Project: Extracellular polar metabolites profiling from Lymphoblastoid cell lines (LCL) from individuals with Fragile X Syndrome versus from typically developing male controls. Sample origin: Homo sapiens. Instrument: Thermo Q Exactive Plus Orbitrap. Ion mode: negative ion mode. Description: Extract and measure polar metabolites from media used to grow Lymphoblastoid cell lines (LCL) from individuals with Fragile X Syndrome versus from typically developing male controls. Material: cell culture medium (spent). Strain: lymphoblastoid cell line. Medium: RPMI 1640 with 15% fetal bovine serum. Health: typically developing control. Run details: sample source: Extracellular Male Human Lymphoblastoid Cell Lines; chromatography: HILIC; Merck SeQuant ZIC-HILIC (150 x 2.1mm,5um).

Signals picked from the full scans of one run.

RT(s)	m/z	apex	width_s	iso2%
135	96.044	4.9e4	25	-
135	333.593	3.0e5	9	-
135	277.018	1.6e5	7	-
135	568.362	8.7e4	10	-
135	423.252	7.5e4	10	-
136	570.341	1.6e5	9	-
136	408.224	7.3e4	10	-
137	540.331	1.4e5	10	-
137	381.205	1.2e5	10	-
137	236.038	7.9e4	8	-
137	492.127	7.1e4	9	-
137	464.277	6.4e4	9	-
137	305.097	6.1e4	7	-
138	494.325	1.5e5	7	-
138	163.075	1.2e5	9	-
138	155.107	1.0e5	16	-
138	407.037	9.3e4	6	-
138	78.958	7.8e4	11	-
138	395.220	6.3e4	12	-
138	288.255	6.2e4	7	-
138	468.249	5.4e4	10	-
138	311.223	5.3e4	10	-
138	351.033	1.7e5	7	-
138	480.310	6.2e4	14	-
139	329.233	1.5e5	10	-
139	107.049	1.2e5	10	-
139	554.310	1.0e5	10	-
139	134.912	4.9e4	13	-
140	615.232	2.6e5	6	-
140	281.059	2.0e5	6	-
140	329.094	1.3e5	8	-
140	542.347	5.2e4	9	-
140	258.109	5.0e4	5	-
141	233.093	2.3e5	7	-
141	363.048	1.0e5	7	-
141	392.090	1.0e5	7	-
141	734.148	9.5e4	7	-
141	736.145	6.5e4	7	-
141	542.311	7.6e4	9	-
141	329.649	4.9e4	7	-
142	94.003	2.6e5	16	-
142	115.014	1.1e5	58	-
142	118.003	1.1e5	11	-
142	137.046	8.9e4	45	-
142	189.041	8.1e4	42	-
142	73.016	8.0e4	9	-
142	125.071	7.2e4	14	-
142	106.048	6.9e4	13	-
142	310.112	6.7e4	7	-
142	126.030	6.3e4	10	-
142	226.084	6.2e4	6	-
142	76.987	6.0e4	10	-
142	115.919	5.9e4	20	-
142	164.065	5.0e4	30	-
142	151.070	5.0e4	10	-
142	155.045	4.9e4	6	-
142	245.116	4.6e4	6	-
142	528.295	9.0e4	7	-
144	117.020	2.1e5	36	-
144	226.018	1.2e5	7	-
144	176.057	1.1e5	28	-
144	149.035	9.4e4	86	-
144	100.998	8.1e4	10	-
144	291.125	7.8e4	6	-
144	119.043	7.6e4	14	-
144	160.070	7.0e4	13	-
144	187.081	6.4e4	7	-
144	189.089	6.3e4	7	-
144	331.130	5.3e4	6	-
144	152.082	4.9e4	12	-
144	119.048	4.7e4	12	-
145	391.286	1.8e5	6	-
145	430.144	1.2e5	7	-
145	207.012	1.2e5	6	-
145	159.102	1.0e5	13	-
145	725.385	9.5e4	7	-
145	185.027	7.1e4	7	-
145	449.327	5.1e4	10	-
145	164.115	5.1e4	7	-
145	319.076	5.1e4	7	-
145	317.212	4.6e4	9	-
145	362.189	1.6e5	9	-
147	146.965	3.6e5	9	-
147	347.244	1.3e5	6	-
147	263.628	7.8e4	6	-
147	173.117	7.0e4	24	-
147	145.086	6.3e4	10	-
147	102.055	6.1e4	9	-
147	514.285	4.5e5	6	-
147	285.207	6.3e4	7	-
148	239.997	1.6e5	7	-
148	141.091	1.2e5	7	-
148	228.160	1.1e5	6	-
148	108.044	1.0e5	12	-
148	112.998	7.0e4	149	-
148	116.034	6.0e4	16	-
148	175.097	5.2e4	6	-
148	123.044	5.1e4	47	-
148	313.120	4.7e4	9	-
149	174.055	2.6e5	7	-
149	178.087	2.3e5	7	-
149	279.081	1.5e5	4	-
149	243.124	9.1e4	5	-
149	146.046	7.2e4	20	-
149	283.192	5.6e4	6	-
149	232.625	5.2e4	4	-
149	96.968	4.7e4	7	-
150	350.118	1.8e5	4	-
150	236.038	1.8e5	4	-
150	407.130	1.0e5	4	-
150	240.584	9.8e4	4	-
150	408.123	8.7e4	4	-
150	273.171	7.5e4	4	-
150	350.151	7.0e4	4	-
150	431.229	6.4e4	4	-
150	429.125	5.3e4	4	-
150	589.162	4.7e4	4	-
151	464.302	4.2e5	4	-
151	429.628	4.2e5	5	-
151	117.033	3.1e5	6	-
151	236.093	2.9e5	4	-
151	149.060	2.4e5	6	-
151	860.265	1.8e5	6	-
151	203.001	1.7e5	10	-
151	255.114	1.6e5	6	-
151	548.148	1.4e5	6	-
151	263.576	1.1e5	4	-
151	135.044	9.0e4	20	-
151	255.631	8.4e4	4	-
151	184.097	8.0e4	6	-
151	230.639	7.7e4	3	-
151	509.146	7.4e4	9	-
151	273.125	7.3e4	4	-
151	257.176	6.8e4	6	-
151	238.109	6.7e4	6	-
151	462.286	6.4e4	6	-
151	199.098	5.9e4	35	-
151	228.127	5.9e4	6	-
151	339.095	5.5e4	5	-
151	270.111	5.1e4	7	-
151	405.159	5.0e4	5	-
151	472.082	4.8e4	6	-
151	227.093	4.7e4	9	-
151	469.144	2.1e5	4	-
151	261.134	1.1e5	4	-
151	513.155	9.3e4	6	-
151	275.104	8.0e4	7	-
151	596.679	5.0e4	6	-
152	196.010	1.5e5	12	-
152	146.024	5.1e4	12	-
152	178.072	4.9e4	10	-
152	220.083	4.8e4	8	-
153	357.062	5.6e4	9	-
154	134.006	2.1e5	16	-
154	134.912	5.7e4	74	-
154	162.892	5.2e4	13	-
154	174.041	5.1e4	9	-
154	124.039	4.8e4	13	-
154	102.055	4.7e4	23	-
154	291.992	8.3e4	33	-
157	162.959	1.2e5	39	-
158	74.023	3.2e5	15	-
158	76.003	2.3e5	17	-
158	180.033	2.0e5	17	-
158	217.073	7.7e4	71	-
158	101.023	7.3e4	35	-
158	100.998	6.6e4	13	-
158	92.994	5.4e4	89	-
158	76.987	5.3e4	7	-
158	112.003	5.3e4	6	-
158	186.041	5.2e4	13	-
158	122.054	5.0e4	6	-
158	123.066	5.0e4	7	-
158	103.998	4.8e4	12	-
158	201.041	4.8e4	6	-
158	195.067	4.6e4	13	-
158	148.070	4.6e4	6	-
160	151.039	5.5e4	17	-
160	150.001	5.5e4	6	-
160	143.915	4.8e4	47	-
160	228.931	7.1e4	35	-
161	277.044	7.7e4	29	-
161	176.071	6.9e4	20	-
163	125.023	2.6e5	12	-
163	109.003	5.0e4	13	-
163	139.061	4.6e4	9	-
164	158.081	2.3e5	35	-
164	237.089	1.8e5	22	-
164	229.084	1.3e5	13	-
164	165.055	1.2e5	23	-
164	226.073	1.2e5	7	-
164	170.046	1.1e5	20	-
164	158.054	1.0e5	13	-
164	136.998	8.4e4	19	-
164	140.034	8.2e4	17	-
164	190.061	7.1e4	9	-
164	126.018	7.0e4	42	-
164	207.088	7.0e4	10	-
164	181.051	7.0e4	9	-
164	174.041	6.2e4	6	-
